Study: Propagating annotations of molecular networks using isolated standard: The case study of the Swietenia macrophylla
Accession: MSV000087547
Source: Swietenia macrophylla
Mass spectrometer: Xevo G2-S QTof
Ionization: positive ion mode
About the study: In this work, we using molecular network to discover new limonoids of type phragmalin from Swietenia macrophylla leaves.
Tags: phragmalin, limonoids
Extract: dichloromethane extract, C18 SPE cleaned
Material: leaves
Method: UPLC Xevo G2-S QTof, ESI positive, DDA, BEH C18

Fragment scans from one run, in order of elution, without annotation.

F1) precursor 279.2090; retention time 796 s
# Mass  rel_int
131.0822  24
135.1182  22
145.0974  37
147.1145  28
149.0204  61
149.1315  50
159.1157  65
163.1065  23
163.1474  30
173.1304  100
187.1386  26
201.0375  24
201.0478  19
209.1536  25
218.1583  27
236.1696  84
237.1765  34
266.1370  32

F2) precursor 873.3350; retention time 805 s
# Mass  rel_int
271.0917  36
277.1205  41
295.1300  72
313.1165  57
319.1309  37
323.1250  92
327.1364  41
329.1032  38
331.1240  45
331.1347  40
341.1109  39
355.1335  73
359.1246  96
373.1418  85
383.1354  42
391.1516  40
401.1373  100
415.1517  46

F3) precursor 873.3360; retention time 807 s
# Mass  rel_int
493.1858  7
559.1954  3
573.2086  4
591.2216  43
592.2231  9
609.2354  11
651.2438  11
711.2660  12
712.2680  5
771.2894  100
772.2913  24

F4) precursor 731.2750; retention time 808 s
# Mass  rel_int
238.0664  11
263.1036  6
277.1212  10
305.1237  8
306.1269  7
311.0687  5
315.1025  5
317.1395  7
327.1291  9
330.1285  5
334.1458  11
334.1634  8
335.1618  100
336.1636  14
336.1795  6
359.1620  5
383.1494  7
433.1645  9

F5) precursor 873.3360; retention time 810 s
# Mass  rel_int
493.1770  11
493.1950  6
494.1932  3
559.2034  5
573.2136  5
577.2094  3
591.2245  42
592.2136  5
592.2308  11
593.2304  4
609.2330  11
619.2233  5
651.2474  15
652.2451  4
711.2683  16
771.2888  100
772.2920  37
773.3023  4

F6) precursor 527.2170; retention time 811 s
# Mass  rel_int
157.1000  100
159.0793  35
185.0941  59
189.0834  45
189.0914  60
199.1104  90
229.1189  34
293.1566  40
297.1486  43
327.1180  50
333.1419  34
347.1580  77
375.1596  67
379.1937  42
389.1736  47
393.1629  39
439.2061  35
467.2072  83

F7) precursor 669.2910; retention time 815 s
# Mass  rel_int
307.1330  11
339.1549  19
349.1440  10
357.1525  10
367.1503  36
375.1550  8
385.1434  9
403.1456  8
403.1620  11
417.1714  12
421.1601  10
435.1718  15
435.1857  10
445.1609  10
463.1712  19
485.2139  8
549.2079  100
550.2040  10

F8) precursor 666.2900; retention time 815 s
# Mass  rel_int
211.0720  16
251.1023  16
251.1407  52
265.1199  24
265.1548  26
269.1185  17
279.1339  100
280.1385  21
287.1368  17
293.1136  33
293.1500  23
329.1575  28
339.1605  42
343.1229  20
357.1471  19
375.1580  34
403.1517  17
467.2034  22

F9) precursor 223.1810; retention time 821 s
# Mass  rel_int
107.0832  17
125.0946  36
135.1103  21
141.8883  20
149.0150  15
152.0598  14
152.0709  13
153.1264  100
153.1326  56
166.0563  15
167.1412  23
167.1480  16
169.0985  17
181.1203  25
181.1550  32
183.0770  18
205.1832  25
207.0929  17

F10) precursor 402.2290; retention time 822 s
# Mass  rel_int
139.0911  6
156.1013  6
157.1021  100
158.1075  5
164.0689  6
171.1352  17
211.1141  7
239.1817  6
283.2072  27

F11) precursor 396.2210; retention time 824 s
# Mass  rel_int
164.0680  11
171.1356  100
172.1390  5
277.1986  11

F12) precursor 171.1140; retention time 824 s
# Mass  rel_int
63.0434  84
71.9208  49
73.0295  56
89.9321  57
89.9383  58
89.9422  55
96.9580  96
112.9489  100
112.9593  44
128.9519  62
131.0876  49
141.0723  44
152.0619  42
155.0627  51
155.0838  89
157.0545  44
158.0962  53
158.1066  49

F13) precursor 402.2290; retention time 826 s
# Mass  rel_int
156.1025  7
157.1020  100
158.1054  4
164.0684  5
171.1340  13
211.1099  10
283.2067  31
284.2104  5

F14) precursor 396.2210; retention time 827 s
# Mass  rel_int
164.0679  11
171.1355  100
172.1392  5
277.1985  10

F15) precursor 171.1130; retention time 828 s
# Mass  rel_int
71.8844  38
71.9312  44
73.0310  36
89.9324  52
96.9586  38
96.9657  38
112.9477  81
112.9538  36
114.9601  42
141.0654  100
142.0669  38
151.0544  58
153.0522  40
155.0699  40
156.0626  38
157.0606  38
158.0568  40
158.0851  46

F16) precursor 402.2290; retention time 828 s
# Mass  rel_int
157.1023  11
239.1801  5
265.1969  4
283.2068  100
284.2094  8

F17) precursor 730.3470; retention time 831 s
# Mass  rel_int
465.1884  9
483.2001  12
487.2314  4
547.2313  5
565.2436  100
566.2467  19
730.3455  10

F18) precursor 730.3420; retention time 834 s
# Mass  rel_int
565.2429  2
671.2521  1
689.2601  1
730.3461  100

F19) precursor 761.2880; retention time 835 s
# Mass  rel_int
365.1362  9
401.1366  7
429.1326  7
433.1614  10
447.1405  6
461.1581  46
462.1604  8
479.1682  43
521.1765  9
539.1901  12
547.1970  8
565.2054  8
643.2195  12
647.2474  33
648.2549  10
661.2278  22
743.2717  100
744.2744  32

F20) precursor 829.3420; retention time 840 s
# Mass  rel_int
217.0457  87
259.0512  49
281.1120  66
283.0585  67
285.1140  100
305.1144  45
309.1443  78
317.1122  58
323.1283  69
327.1351  47
341.1191  59
345.1430  48
355.1501  48
359.1235  55
361.1387  51
373.1430  66
391.1527  63
447.1389  47

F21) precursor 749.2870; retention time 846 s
# Mass  rel_int
305.1135  21
323.1272  15
337.1411  50
347.1240  12
359.1264  12
365.1356  33
373.1420  23
383.1473  16
391.1505  18
401.1356  28
415.1520  14
433.1640  22
443.1451  19
461.1585  66
462.1622  14
479.1693  17
661.2261  45
749.2808  100

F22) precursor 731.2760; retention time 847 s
# Mass  rel_int
259.1060  38
263.1058  49
277.1205  58
285.1259  29
295.1328  39
301.1177  29
305.1137  100
313.1192  39
337.1438  38
341.1140  30
345.1433  29
355.1303  30
359.1252  46
373.1341  41
383.1283  48
391.1516  29
401.1335  44
645.2547  73

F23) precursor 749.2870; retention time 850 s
# Mass  rel_int
253.1175  13
263.0993  23
277.1187  16
281.1115  13
287.1013  20
291.0964  16
305.1175  28
313.1172  15
319.1293  15
323.1233  22
327.1338  23
331.1267  18
337.1455  21
373.1429  27
401.1436  24
565.2045  47
661.2285  100
662.2230  19

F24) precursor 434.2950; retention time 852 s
# Mass  rel_int
171.1357  100
172.1390  7
185.1147  48
417.2832  32
418.2862  5

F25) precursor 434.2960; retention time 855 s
# Mass  rel_int
171.1357  100
172.1388  8
185.1148  50
417.2831  35
418.2862  5

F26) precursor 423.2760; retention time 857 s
# Mass  rel_int
139.0914  15
147.0965  6
157.1035  32
165.1065  100
166.1111  10
171.1353  37
239.1804  17
253.1598  27
265.1964  35
266.2020  4
279.1726  15
283.2068  33
284.2059  7
297.1865  29
298.1856  6
337.2202  6
365.2455  5
423.2798  7

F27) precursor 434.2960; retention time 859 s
# Mass  rel_int
171.1357  100
172.1387  8
185.1148  50
417.2831  36
418.2862  6

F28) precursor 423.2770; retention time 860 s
# Mass  rel_int
139.0917  21
157.1035  31
165.1070  100
166.1114  8
171.1356  32
211.1086  5
239.1453  6
239.1801  19
253.1580  32
265.1961  25
266.2036  5
279.1786  8
283.1945  8
283.2067  33
297.1845  34
298.1906  5
337.2198  4
351.1934  4

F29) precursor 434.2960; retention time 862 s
# Mass  rel_int
171.1357  100
172.1388  8
185.1148  50
417.2832  35
418.2863  5

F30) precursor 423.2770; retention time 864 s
# Mass  rel_int
139.0910  24
157.0933  6
157.1033  20
165.1073  100
166.1100  7
171.1356  32
172.1380  4
211.1084  5
239.1787  18
253.1596  33
265.1956  38
279.1763  25
283.2057  30
297.1768  8
297.1897  36
337.2206  5
351.2026  5
378.2694  4

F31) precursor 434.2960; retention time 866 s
# Mass  rel_int
171.1357  100
172.1387  7
185.1147  48
417.2830  34
418.2863  4

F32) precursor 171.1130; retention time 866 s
# Mass  rel_int
89.9388  27
97.9581  23
101.0527  24
112.9495  23
141.0580  100
141.0704  24
144.0734  38
153.0692  23
155.0798  23
157.0676  23
158.0728  53
158.0949  25
159.1067  27
160.0805  28

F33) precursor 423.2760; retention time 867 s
# Mass  rel_int
139.0930  26
157.0945  11
157.1038  40
165.0946  13
165.1067  100
166.1101  8
171.1367  34
171.1468  7
239.1841  22
253.1551  20
253.1677  16
265.1940  42
266.2027  7
279.1758  25
283.2065  37
297.1702  7
297.1900  31
423.2791  12

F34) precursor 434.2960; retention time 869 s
# Mass  rel_int
171.1355  100
172.1391  6
185.1147  44
417.2829  27
418.2865  3

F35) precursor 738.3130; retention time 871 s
# Mass  rel_int
221.1277  22
249.1251  26
257.0794  25
277.1196  92
281.1505  32
291.1277  28
295.1288  67
305.1140  100
309.1456  46
319.1279  22
337.1363  28
337.1458  62
365.1382  22
369.1549  23
369.1691  27
383.1295  43
401.1396  52
433.1662  31

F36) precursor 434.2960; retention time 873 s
# Mass  rel_int
171.1356  100
172.1385  5
185.1146  35
417.2828  20

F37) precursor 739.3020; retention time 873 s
# Mass  rel_int
365.1369  10
425.1609  5
429.1298  7
433.1631  5
447.1339  4
461.1575  46
462.1614  10
479.1682  25
480.1671  4
521.1802  9
539.1901  21
540.1945  4
621.2330  5
625.2636  14
639.2427  8
721.2881  100
722.2916  33
723.2964  5

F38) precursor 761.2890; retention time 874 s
# Mass  rel_int
263.1056  25
277.1193  23
305.1158  26
323.1246  27
337.1411  100
365.1341  71
373.1430  30
383.1253  20
383.1462  20
401.1426  26
415.1521  20
433.1609  42
443.1476  19
445.1731  29
461.1583  71
487.1736  39
503.2258  32
661.2274  53

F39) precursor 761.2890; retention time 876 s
# Mass  rel_int
683.2500  1
743.2728  17
744.2757  4
745.2781  1
761.2842  100

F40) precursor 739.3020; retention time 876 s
# Mass  rel_int
365.1364  8
425.1573  5
429.1323  4
443.1556  3
461.1583  34
462.1613  5
479.1689  21
480.1719  4
521.1795  7
525.2119  3
539.1913  18
540.1948  4
621.2325  3
625.2659  12
639.2453  8
721.2882  100
722.2904  26
723.2939  3

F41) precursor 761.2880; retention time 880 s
# Mass  rel_int
683.2506  2
743.2721  22
744.2754  7
745.2789  1
761.2833  100

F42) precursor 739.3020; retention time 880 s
# Mass  rel_int
365.1365  8
425.1568  4
429.1306  3
433.1645  3
461.1580  36
462.1605  5
479.1693  19
480.1732  3
521.1794  7
539.1907  18
540.1934  3
625.2657  13
626.2685  3
639.2448  9
721.2877  100
722.2909  27
723.2934  3

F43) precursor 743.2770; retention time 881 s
# Mass  rel_int
277.1156  27
305.1072  34
305.1183  36
323.1242  51
337.1400  100
355.1316  28
357.1098  31
359.1201  24
365.1379  72
373.1416  35
391.1451  27
401.1353  58
415.1510  32
417.1636  24
443.1470  26
461.1581  70
487.1765  27
645.2536  45

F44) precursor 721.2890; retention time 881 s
# Mass  rel_int
249.1276  23
257.0755  13
261.1212  10
277.1213  75
289.1202  13
291.0947  10
299.1406  17
305.1134  100
306.1184  31
315.1028  11
327.1327  11
333.1038  27
333.1167  28
334.1177  10
337.1410  26
357.1481  10
401.1368  19
433.1594  13

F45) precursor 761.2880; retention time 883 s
# Mass  rel_int
683.2501  2
743.2726  22
744.2755  6
761.2836  100

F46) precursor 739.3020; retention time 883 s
# Mass  rel_int
365.1372  11
425.1589  5
429.1298  4
461.1575  36
462.1616  5
479.1677  19
480.1710  4
521.1809  9
525.2104  4
539.1906  20
540.1943  5
621.2366  4
625.2660  16
626.2695  4
639.2430  9
721.2867  100
722.2908  27
723.2911  4

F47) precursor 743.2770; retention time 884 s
# Mass  rel_int
277.1185  56
291.0950  39
305.1076  55
323.1229  59
337.1445  83
347.1253  54
355.1297  39
357.1122  43
365.1350  100
383.1306  41
385.1424  37
401.1334  73
403.1490  45
431.1523  47
443.1546  40
445.1638  44
461.1548  56
645.2554  49

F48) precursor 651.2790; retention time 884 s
# Mass  rel_int
261.1194  27
265.1195  15
279.1383  19
287.1409  14
313.1555  17
329.1418  15
343.1274  39
343.1447  14
344.1353  14
357.1447  100
357.1643  17
358.1481  18
361.1406  56
362.1403  20
375.1537  21
385.1365  20
403.1498  32
417.1655  30

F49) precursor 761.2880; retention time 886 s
# Mass  rel_int
683.2503  1
743.2715  16
744.2752  4
761.2832  100

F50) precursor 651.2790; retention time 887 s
# Mass  rel_int
357.1492  3
359.1593  5
369.1313  4
385.1630  11
403.1523  11
417.1667  13
435.1786  8
445.1626  13
463.1725  42
464.1755  7
467.2022  6
481.1842  32
482.1905  7
545.2165  10
563.2283  15
564.2256  6
581.2385  7
651.2814  100

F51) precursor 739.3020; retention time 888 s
# Mass  rel_int
305.1119  79
333.1105  60
337.1436  69
345.1491  33
365.1340  100
373.1430  43
383.1525  36
389.1711  34
401.1255  70
401.1415  67
415.1440  33
425.1448  37
429.1350  66
433.1603  69
447.1421  48
451.1730  45
461.1545  87
539.1929  56

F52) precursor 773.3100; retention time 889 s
# Mass  rel_int
241.0816  13
249.1278  16
253.1212  23
263.1069  16
265.1175  17
277.1194  24
279.1334  20
289.1186  17
293.1138  13
307.1301  22
317.1135  24
319.1509  19
335.1247  14
361.1604  21
389.1547  16
451.1369  18
461.2112  100
462.2150  21

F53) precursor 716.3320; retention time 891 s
# Mass  rel_int
277.1191  4
337.1423  3
351.1564  7
369.1681  40
370.1703  5
387.1773  20
388.1808  3
429.1893  40
430.1924  5
469.2172  3
483.2008  5
487.2318  100
488.2346  15

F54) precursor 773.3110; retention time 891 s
# Mass  rel_int
245.0992  7
279.1336  5
289.1149  6
307.1297  8
335.1273  5
359.1337  6
433.1188  6
433.1555  6
451.1383  19
461.2138  100
462.2212  16
489.2093  14
557.2307  7
585.2280  38
586.2324  13
645.2557  8
733.3064  46
734.3093  10

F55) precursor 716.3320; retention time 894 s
# Mass  rel_int
277.1202  4
309.1458  3
337.1440  3
351.1569  8
369.1674  41
370.1707  5
387.1778  21
388.1812  3
429.1893  39
430.1908  6
469.2172  3
483.2027  4
487.2315  100
488.2355  15

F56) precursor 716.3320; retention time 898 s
# Mass  rel_int
197.1156  6
241.0828  4
277.1217  8
291.1393  3
309.1413  4
337.1412  6
351.1593  9
369.1679  42
370.1716  6
387.1782  26
388.1811  5
429.1886  47
430.1931  8
469.2165  5
483.2034  8
487.2310  100
488.2318  22
488.2488  7

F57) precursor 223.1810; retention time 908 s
# Mass  rel_int
139.9742  26
141.9648  18
142.8923  19
153.0711  21
153.1188  33
165.1526  39
167.0791  20
167.1074  20
167.1407  36
177.1176  26
178.1512  28
180.1808  24
181.1470  24
181.1555  100
195.0774  20
207.0266  21
207.1097  47
211.1243  33

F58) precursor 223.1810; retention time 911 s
# Mass  rel_int
149.1098  23
149.1331  23
153.0676  38
153.1237  23
154.0867  27
159.1512  27
161.0703  23
167.0811  22
167.1380  100
167.1451  24
179.0836  100
181.0554  24
181.1006  24
181.1421  32
181.1557  37
182.0720  26
183.1165  46
195.0984  42

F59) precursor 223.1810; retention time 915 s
# Mass  rel_int
95.0915  22
99.9701  21
137.9716  23
138.9647  31
141.0660  22
141.9525  62
145.9058  22
152.0608  25
152.0732  25
153.0614  100
171.1150  33
181.1601  61
184.1016  30
191.0668  22
209.0951  32
211.1165  34
211.1271  39
211.1347  21

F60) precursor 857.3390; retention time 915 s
# Mass  rel_int
357.0981  15
389.1256  11
419.1487  12
433.1612  15
451.1732  16
461.1548  19
461.1684  15
475.1718  9
479.1741  10
493.1839  100
494.1859  23
561.2098  20
593.2283  15
593.2460  19
594.2433  13
695.2576  12
695.2808  9
755.2986  11

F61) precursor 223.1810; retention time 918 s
# Mass  rel_int
97.9618  34
107.0773  20
125.0916  38
137.9593  28
139.1131  37
141.9592  36
143.0763  20
153.1282  41
167.1320  33
167.1409  100
169.0870  21
178.0596  28
180.0866  49
183.0841  32
183.1610  22
193.0969  21
195.1137  38
197.0923  34

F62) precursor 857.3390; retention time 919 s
# Mass  rel_int
291.0818  12
331.1116  10
357.0920  14
433.1620  15
451.1816  15
461.1638  17
479.1700  19
493.1828  100
494.1893  16
511.1913  12
535.1881  13
561.2130  18
562.2182  12
575.2265  17
593.2401  31
594.2367  10
695.2726  14
695.2938  11

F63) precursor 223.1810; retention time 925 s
# Mass  rel_int
123.1128  24
127.0627  20
139.1090  18
139.1165  19
141.0668  33
144.8924  31
149.1350  19
153.1177  41
153.1276  100
165.0710  52
178.0780  18
178.0972  19
180.0937  30
181.0957  26
181.1540  23
207.1067  47
208.0748  34
223.1804  18

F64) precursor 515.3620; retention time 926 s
# Mass  rel_int
159.1131  100
161.1295  58
171.1139  84
173.1317  64
175.1456  43
185.1299  40
187.1472  67
189.1625  42
199.1448  38
211.1448  44
225.1599  54
227.1754  73
245.1879  50
271.1970  50
285.2200  43
311.2339  70
437.3431  64
438.3426  53

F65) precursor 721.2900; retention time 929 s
# Mass  rel_int
337.1384  14
365.1360  51
383.1494  16
435.2142  47
437.1950  15
443.1486  12
447.1713  11
461.1579  86
462.1614  21
463.2120  18
465.1895  56
479.1694  32
480.1706  11
561.2137  51
565.2390  31
579.2216  48
580.2280  17
721.2889  100

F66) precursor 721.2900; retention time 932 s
# Mass  rel_int
337.1393  19
365.1359  63
383.1464  23
401.1379  11
415.1490  9
419.1503  10
433.1647  11
443.1483  12
447.1761  14
461.1577  100
462.1651  15
465.1903  62
479.1694  43
561.2119  59
565.2449  22
579.2220  46
580.2274  14
721.2860  87

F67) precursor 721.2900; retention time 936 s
# Mass  rel_int
337.1400  18
365.1363  63
366.1422  9
383.1430  18
401.1362  9
433.1606  16
437.1972  8
443.1479  11
461.1563  100
462.1567  10
465.1893  61
479.1701  44
561.2091  54
565.2447  26
579.2245  47
580.2213  10
679.2734  9
721.2868  77

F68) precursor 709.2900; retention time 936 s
# Mass  rel_int
295.1298  19
331.1291  23
345.1480  24
373.1399  51
401.1344  77
415.1513  100
416.1547  26
419.1501  16
429.1295  25
433.1635  34
434.1655  18
461.1562  48
479.1703  51
493.1794  19
521.1730  19
521.1907  21
522.1836  18
539.1893  29

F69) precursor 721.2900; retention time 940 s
# Mass  rel_int
277.1235  32
305.1162  43
317.1356  16
319.1234  16
323.1256  39
337.1399  100
359.1253  26
365.1326  57
373.1393  25
383.1178  17
401.1340  20
419.1459  18
419.1807  20
429.1313  20
433.1652  19
461.1540  42
465.1866  32
479.1622  19

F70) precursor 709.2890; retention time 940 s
# Mass  rel_int
267.1350  26
277.1204  25
295.1321  23
305.1195  25
331.1276  23
332.1344  26
339.1308  32
341.1105  42
345.1456  75
355.1469  44
373.1366  40
373.1504  26
387.1595  27
401.1364  100
415.1514  80
416.1505  24
429.1337  22
610.2357  29

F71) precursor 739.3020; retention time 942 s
# Mass  rel_int
365.1353  14
383.1444  12
461.1575  17
465.1902  16
479.1682  14
539.1902  15
561.1916  5
561.2148  15
562.2122  7
565.2443  18
579.2186  25
580.2277  8
639.2425  7
661.2659  20
662.2702  9
721.2876  100
722.2938  35
739.3044  5

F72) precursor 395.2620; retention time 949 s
# Mass  rel_int
135.1153  12
145.0979  50
147.1158  29
149.1319  28
151.1109  10
159.1145  23
161.1288  52
165.1246  16
173.1291  49
177.1268  17
177.1635  11
187.1488  25
201.1638  11
261.2184  100
262.2227  23
279.2271  37
303.2274  15
321.2443  10

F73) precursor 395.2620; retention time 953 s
# Mass  rel_int
145.0983  31
147.1142  28
149.1296  34
159.1158  24
161.1307  46
163.1066  8
163.1437  10
173.1314  36
174.1342  9
175.1467  13
177.1590  8
187.1441  33
201.1610  10
243.2061  28
261.2176  100
262.2261  16
279.2314  28
321.2437  9

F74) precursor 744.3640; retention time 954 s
# Mass  rel_int
369.1690  9
387.1571  7
405.1695  7
415.1544  6
419.1827  12
433.1609  9
437.1938  9
447.1777  24
448.1803  6
465.1885  70
466.1836  9
466.2000  8
469.2215  10
483.1998  100
484.2023  22
487.2304  22
488.2337  6
565.2426  33
